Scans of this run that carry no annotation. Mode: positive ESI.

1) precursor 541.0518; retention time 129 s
92.0524 / 5.0%
108.0469 / 19.8%
116.0310 / 3.7%
156.0146 / 44.8%
157.0186 / 4.7%
271.0332 / 100.0%
272.0352 / 9.9%
273.0294 / 8.3%

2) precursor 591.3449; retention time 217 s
91.0566 / 2.2%
105.0718 / 3.4%
117.0730 / 6.6%
191.0872 / 4.6%
218.1163 / 2.4%
233.1327 / 29.1%
234.1391 / 3.5%
278.1931 / 100.0%
279.1963 / 21.2%

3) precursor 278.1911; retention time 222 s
91.0558 / 46.1%
105.0731 / 72.8%
117.0727 / 87.9%
155.0884 / 26.6%
179.0861 / 34.6%
191.0890 / 99.2%
192.0907 / 39.1%
203.0880 / 59.0%
204.0956 / 38.3%
205.1024 / 73.4%
217.1026 / 26.6%
218.1115 / 62.1%
233.1361 / 94.1%
278.1933 / 100.0%

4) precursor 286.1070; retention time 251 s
184.2372 / 11.2%
212.2454 / 10.6%
240.2547 / 3.8%
268.2738 / 100.0%
269.2816 / 16.1%

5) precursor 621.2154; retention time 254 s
270.1139 / 15.7%
322.3149 / 71.0%
323.3180 / 21.5%
332.1705 / 17.1%
352.1909 / 14.5%
394.2228 / 23.4%
414.2437 / 13.7%
416.2389 / 16.7%
456.2822 / 23.2%
476.3014 / 18.1%
478.2986 / 34.4%
540.3539 / 100.0%
541.3560 / 15.2%
558.3729 / 31.3%

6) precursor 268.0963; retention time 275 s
156.0830 / 1.5%
184.1144 / 37.4%
185.1190 / 3.9%
196.1185 / 1.6%
212.1108 / 42.9%
213.1155 / 3.7%
240.1059 / 1.7%
268.0984 / 100.0%

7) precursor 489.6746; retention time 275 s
268.0990 / 11.2%
269.1020 / 2.0%
305.0851 / 3.4%
314.0893 / 10.8%
319.0987 / 7.0%
328.1053 / 25.9%
333.1155 / 41.4%
334.1125 / 5.2%
342.1208 / 100.0%
343.1222 / 11.3%
344.1170 / 2.6%
489.6790 / 11.9%

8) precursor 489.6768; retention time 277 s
268.0996 / 8.4%
269.1015 / 2.2%
314.0879 / 5.7%
319.0982 / 6.3%
328.1035 / 19.6%
329.1028 / 2.2%
333.1149 / 36.7%
334.1111 / 3.9%
342.1186 / 100.0%
343.1227 / 11.4%
344.1155 / 2.9%
489.6790 / 11.6%

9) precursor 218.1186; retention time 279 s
144.0844 / 3.0%
146.0652 / 2.7%
160.0844 / 2.4%
162.0941 / 58.0%
163.0975 / 10.3%
170.1003 / 2.4%
172.1143 / 11.5%
188.1111 / 14.8%
189.1158 / 23.1%
190.0927 / 38.7%
191.0938 / 5.4%
212.1158 / 3.9%
216.1044 / 3.2%
218.1192 / 100.0%

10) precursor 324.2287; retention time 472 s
120.0859 / 51.6%
147.0811 / 31.5%
211.1458 / 28.0%
212.1455 / 19.7%
214.1214 / 22.8%
238.1254 / 31.9%
241.1507 / 28.3%
254.1500 / 18.5%
256.1675 / 39.4%
266.1774 / 22.0%
267.1672 / 44.1%
268.1764 / 100.0%
269.1730 / 49.2%
309.2109 / 42.5%

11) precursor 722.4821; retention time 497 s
307.1141 / 8.0%
383.1445 / 11.0%
439.2053 / 30.8%
440.2125 / 14.6%
495.2701 / 100.0%
496.2658 / 25.3%
497.2617 / 7.2%
551.3247 / 99.2%
552.3309 / 26.3%
553.3372 / 9.9%
607.3968 / 38.2%
608.3901 / 14.1%
663.4517 / 12.5%
685.4380 / 13.9%

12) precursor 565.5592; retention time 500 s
281.3012 / 11.7%
282.2807 / 100.0%
283.2824 / 14.0%
284.2878 / 3.0%
299.3066 / 10.6%
309.3254 / 14.1%
310.3124 / 71.4%
311.3135 / 14.1%
327.3366 / 10.4%
328.3363 / 3.1%
562.4114 / 2.7%

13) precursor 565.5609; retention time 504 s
281.2965 / 18.3%
282.2842 / 97.5%
283.2822 / 22.8%
299.3106 / 11.2%
300.3162 / 2.7%
309.3221 / 15.7%
310.3122 / 100.0%
311.3218 / 18.7%
312.3105 / 3.9%
327.3404 / 5.9%
328.3376 / 4.5%
415.3199 / 3.8%

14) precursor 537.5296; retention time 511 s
281.2987 / 13.7%
282.2822 / 100.0%
283.2863 / 21.5%
299.3071 / 14.3%
300.3136 / 2.3%

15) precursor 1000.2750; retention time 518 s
167.0586 / 19.5%
225.0450 / 41.6%
267.0015 / 30.9%
281.0526 / 22.7%
285.0137 / 75.2%
299.0641 / 100.0%
300.0629 / 25.5%
341.0197 / 28.5%
355.0700 / 99.5%
356.0686 / 34.0%
357.0676 / 32.0%
359.0281 / 74.2%
360.0288 / 24.7%
361.0275 / 20.1%

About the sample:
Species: Mus musculus
Instrument: micrOTOF-Q II
Preparation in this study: Heart tissue extracted into aqueous and organic phases; analysed by LC-MS on a micrOTOF-Q II.
Run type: standard
Strain: C3H/HeJ
Dataset: Determinants of Chagas disease progression
Tags: Chagas disease, Trypanosoma cruzi, heart, cardiac, GNPS, mouse
